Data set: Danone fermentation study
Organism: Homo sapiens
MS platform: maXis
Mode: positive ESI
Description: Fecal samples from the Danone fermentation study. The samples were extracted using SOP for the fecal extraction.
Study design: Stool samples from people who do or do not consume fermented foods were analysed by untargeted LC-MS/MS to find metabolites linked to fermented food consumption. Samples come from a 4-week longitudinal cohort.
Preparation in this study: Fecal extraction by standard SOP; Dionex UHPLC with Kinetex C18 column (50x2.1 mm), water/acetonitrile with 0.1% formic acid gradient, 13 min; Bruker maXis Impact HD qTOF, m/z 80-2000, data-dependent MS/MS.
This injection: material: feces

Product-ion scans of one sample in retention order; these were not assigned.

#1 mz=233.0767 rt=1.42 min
100.968	4
105.032	5
130.083	5
134.048	4
136.089	6
137.010	9
150.976	4
168.054	6
168.922	5
171.059	7
178.995	5
193.053	6
197.009	5
208.879	4
212.013	6
214.081	5
215.020	13
216.127	5
233.078	100

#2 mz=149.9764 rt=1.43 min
90.903	5
105.034	100
107.072	9
123.042	8
126.974	6
132.007	11
132.953	8
133.064	14
134.953	5
139.967	8
149.977	83

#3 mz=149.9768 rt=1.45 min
105.010	4
105.034	58
105.066	5
114.112	5
122.020	6
126.041	8
131.929	5
131.989	7
134.974	5
138.056	5
139.051	6
149.978	100

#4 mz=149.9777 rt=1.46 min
84.959	10
105.034	67
106.008	11
106.962	6
116.012	8
122.023	17
132.006	8
132.948	12
139.011	7
149.977	100

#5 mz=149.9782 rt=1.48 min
78.998	6
89.059	5
98.974	3
105.033	53
106.017	3
106.033	4
107.050	4
115.009	4
128.017	4
134.959	6
139.044	6
149.976	100

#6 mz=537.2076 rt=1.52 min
225.110	25
231.802	2
255.038	2
337.104	100
338.039	3
338.108	23
340.121	2
347.001	2
354.051	3
365.136	4
449.022	2
535.129	4

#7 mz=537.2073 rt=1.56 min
160.994	2
179.006	2
223.098	4
225.077	2
225.111	11
226.110	2
233.973	2
291.090	3
314.154	2
327.686	2
337.105	100
338.110	15
339.106	3
348.088	3
493.087	2
535.120	3

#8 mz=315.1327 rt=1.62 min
105.033	10
149.060	100
150.062	12

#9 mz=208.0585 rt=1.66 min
105.031	16
117.002	7
124.084	4
125.984	5
139.085	5
148.039	15
148.111	5
149.062	10
150.101	4
151.035	6
152.040	4
161.138	9
162.055	100
163.063	14
165.032	6
166.000	7
175.103	5
177.057	4
190.043	19
192.974	8
197.016	7
204.000	6
208.055	10

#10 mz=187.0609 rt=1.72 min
81.070	5
82.993	5
83.088	6
113.025	5
115.109	5
118.940	5
127.038	30
128.039	5
130.063	6
141.057	18
153.869	5
154.031	9
155.035	100
156.031	6
157.977	5
162.989	7
169.088	13
173.079	5
187.063	25

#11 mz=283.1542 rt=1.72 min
83.049	8
84.072	7
87.045	8
97.100	7
105.031	23
115.047	10
151.126	8
157.012	13
159.001	7
159.070	7
178.028	7
179.005	11
181.157	9
185.132	9
190.032	10
196.962	7
202.121	7
203.114	7
213.046	9
214.073	7
225.082	8
227.019	9
231.048	9
235.039	7
236.078	9
243.060	8
243.123	12
252.994	12
258.914	19
261.733	7
264.125	7
265.130	7
266.099	9
275.089	20
277.148	8
283.151	100

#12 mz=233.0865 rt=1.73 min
102.973	29
105.035	94
106.038	29
115.970	19
130.980	26
140.079	27
141.021	33
141.053	38
144.937	38
157.052	27
159.098	21
160.992	38
171.066	27
175.027	24
183.030	45
184.058	24
186.920	33
190.963	27
191.036	25
197.117	25
200.069	26
206.043	42
210.897	29
218.077	100
220.906	21
227.073	33

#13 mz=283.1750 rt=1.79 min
87.046	10
89.060	100
105.034	9
114.071	8
116.070	7
119.083	8
124.991	6
133.087	42
138.050	12
151.033	9
152.039	6
168.983	7
173.100	9
177.107	18
189.067	7
192.990	9
195.097	7
195.122	9
196.101	8
197.001	6
197.133	6
215.018	12
221.137	6
225.984	6
239.149	6
244.899	5
249.021	6
258.912	7
259.047	6
260.984	8
261.102	7
266.044	6
269.081	11
275.042	10
277.057	6
281.143	14

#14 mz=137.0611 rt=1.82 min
79.018	9
97.989	10
99.945	5
109.032	8
110.054	6
118.062	5
119.084	8
122.037	20
137.059	100

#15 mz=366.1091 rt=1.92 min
127.028	21
142.998	19
153.058	26
154.941	16
162.092	25
163.075	16
166.086	28
167.073	16
168.979	22
170.052	16
177.080	17
185.081	100
187.083	16
191.080	16
201.092	20
227.063	22
241.043	16
247.087	20
255.102	19
256.030	18
261.993	19
267.072	21
270.058	20
272.104	23
285.082	21
286.101	19
294.078	56
313.062	17
316.200	20
322.132	18
347.173	18
350.187	17
355.013	21
364.149	28
364.187	25
364.261	22

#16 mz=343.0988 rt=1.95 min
105.032	27
125.065	4
134.032	4
135.049	4
138.024	3
147.052	4
149.985	4
154.064	4
163.073	100
164.079	6
165.078	4
181.050	14
181.077	3
182.056	7
185.083	3
186.086	3
191.118	8
195.081	3
201.115	4
202.048	3
203.067	3
211.135	4
214.111	3
219.064	3
224.085	4
226.122	3
233.059	3
237.056	4
256.075	3
258.232	4
265.048	8
267.117	3
270.071	4
275.119	3
324.159	3
325.068	7

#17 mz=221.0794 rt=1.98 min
84.959	49
105.029	47
119.015	37
133.058	33
136.101	45
137.043	100
137.115	47
152.042	65
156.131	41
158.061	41
161.080	53
181.016	65
186.063	78
188.206	45
189.980	41
194.945	69
206.110	100
212.032	59
213.037	41
214.929	35
215.024	31
215.068	69
219.056	45

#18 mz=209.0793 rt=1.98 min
86.098	13
97.995	7
105.033	19
107.090	10
121.069	7
123.041	9
131.046	10
133.069	7
136.073	6
137.104	8
149.060	75
151.035	8
158.998	6
161.068	11
161.120	11
167.152	13
169.112	8
177.060	13
178.061	10
179.002	8
182.072	9
182.933	6
188.097	11
188.138	10
190.164	8
191.007	6
191.042	6
209.079	100

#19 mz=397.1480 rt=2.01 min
84.080	6
122.063	6
149.060	7
151.037	7
153.094	6
167.070	15
173.083	7
181.093	11
182.076	10
188.101	9
209.076	13
211.036	6
215.035	13
223.755	7
234.087	13
235.093	7
243.054	8
249.065	6
260.056	7
261.062	9
271.139	6
298.958	8
303.093	7
303.136	7
306.118	10
313.158	8
323.684	8
325.063	8
327.018	7
327.100	8
337.107	11
338.111	10
345.144	9
370.095	8
395.206	7
397.148	100

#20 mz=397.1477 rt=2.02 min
78.046	9
105.032	8
137.017	8
140.999	10
149.012	9
149.060	16
164.070	7
167.065	9
169.054	13
178.068	13
179.004	10
179.080	10
179.125	10
183.071	10
184.075	16
199.114	7
209.075	25
215.025	17
217.048	8
222.089	13
233.064	8
261.108	10
263.083	7
307.025	12
317.085	7
329.063	7
332.879	9
337.103	7
346.142	7
364.827	9
365.058	7
368.999	8
369.188	8
380.691	7
395.238	10
397.145	100

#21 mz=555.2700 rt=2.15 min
141.110	8
147.040	10
150.054	7
167.052	8
197.013	6
198.089	6
211.139	7
219.067	6
232.062	6
240.125	6
241.140	69
257.999	8
278.111	7
296.954	6
312.149	7
337.109	100
338.042	7
338.097	11
356.085	7
358.119	6
375.130	10
389.076	8
392.175	7
410.048	8
410.226	8
447.167	7
477.172	6
487.088	8
509.085	8
509.265	8
512.278	6
521.198	9
537.287	8
545.763	8
553.209	7
553.245	17

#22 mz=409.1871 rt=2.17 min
126.049	25
136.080	22
147.079	16
167.111	15
169.057	19
189.089	14
204.116	16
215.025	16
217.174	14
238.075	17
246.046	20
246.921	17
251.125	14
253.117	30
260.160	18
261.089	20
268.037	16
272.090	15
277.096	17
288.030	19
290.142	21
291.099	21
292.066	16
302.675	16
308.161	23
312.125	21
335.172	17
337.009	19
339.219	25
371.174	19
371.226	25
372.205	17
378.034	18
391.194	100
393.197	25
407.088	22

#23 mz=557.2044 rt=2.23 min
202.119	2
241.139	8
279.120	100
280.128	12
281.134	10
283.151	4
301.073	32
302.076	6
337.108	2
555.226	3

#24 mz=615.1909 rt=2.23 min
177.086	3
211.104	2
219.134	2
253.014	4
279.111	2
280.089	2
301.073	13
302.073	5
307.158	3
319.901	3
328.148	4
329.173	2
337.104	100
338.105	27
338.152	2
339.109	5
339.140	6
343.148	3
344.157	2
349.896	2
353.137	2
359.114	2
385.244	2
399.156	2
401.950	2
423.005	3
427.154	2
458.247	3
486.150	2
521.180	2
521.666	3
543.093	2

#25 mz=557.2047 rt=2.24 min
150.975	5
176.995	5
204.081	5
207.083	4
241.143	9
259.029	6
261.063	7
266.108	4
279.121	100
280.124	19
281.136	12
283.131	9
299.143	5
301.072	40
302.074	8
303.076	5
323.057	5
337.107	7
338.108	9
340.108	5
351.115	7
385.116	5
387.093	7
414.457	4
420.107	5
439.187	7
451.045	6
452.837	5
455.245	6
471.205	6
476.142	4
495.009	6
538.194	7
538.282	5
546.953	6
554.246	6

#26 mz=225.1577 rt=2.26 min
95.057	5
95.092	8
99.045	6
102.969	6
105.069	5
111.057	4
132.082	8
142.060	5
142.979	7
146.043	8
149.094	4
151.071	4
161.074	5
161.968	7
162.128	7
163.024	8
164.090	9
165.093	5
166.052	8
172.949	7
177.982	5
178.058	9
179.138	8
179.164	7
180.091	5
181.090	16
189.117	7
190.019	7
190.960	7
195.965	8
196.102	7
201.026	5
206.020	7
207.147	35
208.150	5
225.160	100

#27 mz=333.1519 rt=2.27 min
105.032	11
121.028	2
134.103	2
149.059	100
149.114	2
150.060	8
187.104	3
197.012	2
201.150	2
209.106	2
227.051	2
243.101	2
248.114	2
259.314	4
271.105	2
315.182	3
331.076	2
333.150	28

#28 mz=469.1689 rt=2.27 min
84.018	12
90.056	9
114.077	10
140.052	22
158.118	11
186.078	10
205.087	9
217.076	9
229.117	9
232.069	14
233.072	9
238.126	13
242.091	13
243.086	11
259.065	10
269.108	10
275.089	9
282.142	9
283.151	11
287.146	14
300.117	9
311.023	10
312.091	10
317.063	9
331.090	18
337.107	20
341.003	9
365.123	11
388.777	14
407.199	12
425.179	9
426.291	10
427.105	10
433.128	10
438.135	11
469.171	100

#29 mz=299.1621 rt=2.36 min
95.086	6
113.069	6
145.053	4
153.136	5
161.084	4
169.070	5
173.102	6
175.039	4
181.050	7
193.086	3
197.134	4
199.962	3
206.119	4
209.116	3
217.059	3
228.083	5
235.123	4
236.070	5
240.976	4
254.077	3
263.076	4
267.103	6
269.156	3
270.104	5
273.113	3
279.061	5
279.168	11
281.196	4
290.114	3
290.167	3
293.080	20
295.073	5
295.107	5
297.134	6
297.179	27
299.160	100

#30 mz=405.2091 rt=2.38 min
131.046	7
141.020	7
141.066	7
143.104	12
157.014	7
163.070	9
166.119	8
181.128	7
187.032	7
203.073	7
204.079	7
229.134	8
245.096	7
247.101	7
249.114	13
251.205	7
260.095	9
265.140	7
268.084	8
269.080	10
274.097	7
284.134	6
285.031	7
291.119	6
299.096	7
306.171	7
308.074	6
323.197	8
331.112	7
333.668	7
342.185	7
347.167	41
349.110	7
387.145	8
403.102	9
405.207	100

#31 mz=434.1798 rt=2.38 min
111.048	3
123.043	14
130.089	3
139.037	6
147.044	6
147.123	3
149.074	4
151.020	4
151.041	19
152.041	10
160.993	4
163.063	3
165.054	4
172.935	4
175.073	3
177.110	4
201.124	4
216.132	3
225.118	3
237.118	3
249.043	3
251.127	3
269.079	4
275.114	6
282.087	4
285.079	7
286.087	7
287.098	3
290.090	7
291.120	3
302.143	3
303.087	100
304.089	8
376.098	4
380.287	4
432.148	3

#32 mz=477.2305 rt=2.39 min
125.091	5
157.048	5
163.035	5
165.022	5
168.068	5
175.117	5
199.180	5
209.095	6
213.126	5
220.057	5
233.072	5
247.023	6
247.105	5
257.038	5
267.165	4
282.076	5
282.146	5
321.111	5
337.105	14
342.183	4
360.073	5
378.085	5
408.107	4
412.732	6
459.250	5
460.109	6
460.168	4
462.058	5
462.195	4
464.236	6
474.757	5
475.137	5
475.185	5
475.222	9
475.685	6
477.233	100

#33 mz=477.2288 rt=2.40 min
98.983	3
139.030	4
151.039	5
181.028	4
182.085	5
199.069	5
201.075	5
201.122	3
203.106	4
203.141	5
205.097	4
205.196	4
215.100	5
216.108	4
223.048	3
235.118	4
247.131	4
260.124	3
267.111	5
293.101	4
293.195	4
297.074	4
302.122	5
309.134	4
337.100	14
343.219	4
345.030	4
386.224	3
387.018	4
419.132	4
423.097	4
438.741	4
446.977	5
474.204	4
475.301	4
477.232	100

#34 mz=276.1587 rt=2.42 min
86.097	2
98.062	4
114.102	4
131.128	10
132.132	1
147.122	1
157.107	8
167.917	3
171.050	2
178.077	2
178.189	2
181.065	2
188.064	2
189.070	4
191.080	2
197.102	2
207.079	6
211.097	3
219.087	5
223.109	2
224.092	2
229.079	2
235.077	3
235.891	1
236.074	1
237.094	6
247.085	3
247.137	2
247.190	2
263.071	12
264.073	3
265.087	17
266.089	4
268.153	2
273.055	2
276.159	100

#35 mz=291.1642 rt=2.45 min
97.077	3
98.059	5
114.103	2
115.085	1
131.128	13
157.088	1
157.108	6
159.994	1
172.090	1
177.071	2
193.061	1
195.076	1
201.058	3
207.077	3
213.115	2
217.066	1
219.058	1
223.031	2
234.065	2
235.077	4
236.080	2
237.088	2
241.044	1
250.058	3
252.078	2
253.098	2
262.065	1
263.065	3
265.081	2
267.101	2
269.087	1
277.059	1
277.090	4
278.056	11
279.062	2
291.164	100

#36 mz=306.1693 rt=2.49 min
86.101	1
97.077	2
98.065	2
112.086	4
114.099	4
119.049	1
131.128	5
132.032	1
137.060	6
139.040	9
157.106	5
171.005	1
177.043	1
179.070	3
181.051	1
181.108	1
205.067	1
220.063	2
223.081	1
228.130	2
232.070	3
233.059	2
241.140	1
250.067	1
265.049	3
265.088	2
267.060	1
272.131	1
289.157	2
291.064	2
293.084	2
304.142	1
306.169	100

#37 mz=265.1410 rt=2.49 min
79.054	3
105.032	5
105.065	3
106.037	4
119.084	3
127.049	4
128.061	3
149.058	6
151.103	3
178.123	3
180.081	4
187.040	3
187.089	3
191.104	3
196.072	5
197.018	3
197.085	3
198.027	3
199.016	3
201.061	3
204.056	8
207.051	3
207.099	48
208.103	9
209.112	4
214.048	4
215.022	4
215.056	3
222.073	4
237.074	3
237.124	3
248.173	3
249.048	3
249.110	4
252.069	4
265.143	100

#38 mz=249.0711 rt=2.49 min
116.078	4
125.097	3
137.019	3
139.003	4
151.036	5
154.028	4
156.026	5
157.053	14
159.052	7
161.009	4
168.137	4
171.030	5
172.079	4
176.069	5
183.069	3
187.059	4
190.098	3
191.068	4
193.079	3
194.042	4
216.143	4
222.047	3
226.920	5
233.082	3
241.072	4
243.134	7
245.952	3
249.072	100

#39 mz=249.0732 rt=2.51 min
86.095	5
96.035	7
105.033	6
115.008	6
120.079	9
121.102	5
129.069	5
130.087	5
131.086	5
150.042	9
151.126	5
155.057	6
157.018	5
157.054	9
159.084	5
161.122	7
169.053	5
169.075	5
171.102	12
172.083	7
174.153	8
190.063	9
196.079	5
199.067	7
202.128	5
203.089	6
203.116	6
209.070	6
209.087	6
211.091	5
215.057	6
225.051	14
229.092	8
236.119	9
245.120	5
249.072	100

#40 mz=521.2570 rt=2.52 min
120.082	3
140.985	2
156.159	2
159.000	2
163.062	3
168.076	3
181.049	3
192.002	2
200.140	3
209.046	4
253.078	3
257.139	3
265.143	4
267.160	8
273.055	3
276.181	3
281.077	2
281.139	3
283.181	3
288.132	3
294.065	3
302.290	2
309.133	3
337.104	19
338.105	3
353.201	3
364.090	3
369.071	3
400.682	3
419.153	3
455.218	2
485.165	2
501.269	3
519.161	3
519.227	2
521.257	100
